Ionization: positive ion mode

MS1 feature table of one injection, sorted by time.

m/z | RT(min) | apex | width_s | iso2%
739.146 | 1.04 | 1.4e1 | 4 | -
305.136 | 1.05 | 2.5e1 | 5 | -
147.078 | 1.07 | 2.7e1 | 3 | -
275.994 | 1.07 | 2.4e1 | 6 | -
325.120 | 1.07 | 1.8e1 | 2 | -
396.040 | 1.07 | 2.9e1 | 7 | -
561.042 | 1.07 | 1.7e1 | 4 | -
537.086 | 1.07 | 1.1e1 | 3 | -
157.018 | 1.08 | 3.9e1 | 7 | -
611.067 | 1.08 | 2.6e1 | 4 | -
268.955 | 1.10 | 6.8e1 | 7 | -
304.158 | 1.10 | 2.0e1 | 5 | -
174.902 | 1.11 | 3.0e1 | 4 | -
141.964 | 1.11 | 1.6e1 | 4 | -
101.024 | 1.11 | 1.0e1 | 4 | -
230.999 | 1.12 | 8.6e1 | 6 | -
106.055 | 1.12 | 1.2e1 | 5 | -
123.044 | 1.13 | 1.7e1 | 4 | -
184.095 | 1.13 | 1.3e1 | 4 | -
382.080 | 1.14 | 1.0e2 | 4 | -
150.063 | 1.14 | 3.0e1 | 3 | -
130.053 | 1.15 | 5.2e1 | 13 | -
139.007 | 1.15 | 4.5e1 | 6 | -
147.077 | 1.15 | 2.7e1 | 7 | -
111.004 | 1.15 | 1.3e1 | 4 | -
129.021 | 1.16 | 4.6e1 | 5 | -
127.043 | 1.18 | 2.4e1 | 9 | -
116.070 | 1.18 | 1.1e1 | 8 | -
724.021 | 1.18 | 4.9e0 | 4 | -
138.060 | 1.20 | 2.0e1 | 7 | -
143.040 | 1.20 | 1.6e1 | 8 | -
111.006 | 1.20 | 1.3e1 | 5 | -
106.046 | 1.20 | 1.1e1 | 5 | -
110.009 | 1.20 | 1.0e1 | 6 | -
105.106 | 1.21 | 1.0e1 | 3 | -
304.173 | 1.21 | 7.1e0 | 4 | -
113.977 | 1.23 | 9.6e0 | 3 | -
365.117 | 1.23 | 5.9e1 | 4 | -
113.963 | 1.24 | 1.9e1 | 5 | -
101.020 | 1.26 | 9.1e0 | 3 | -
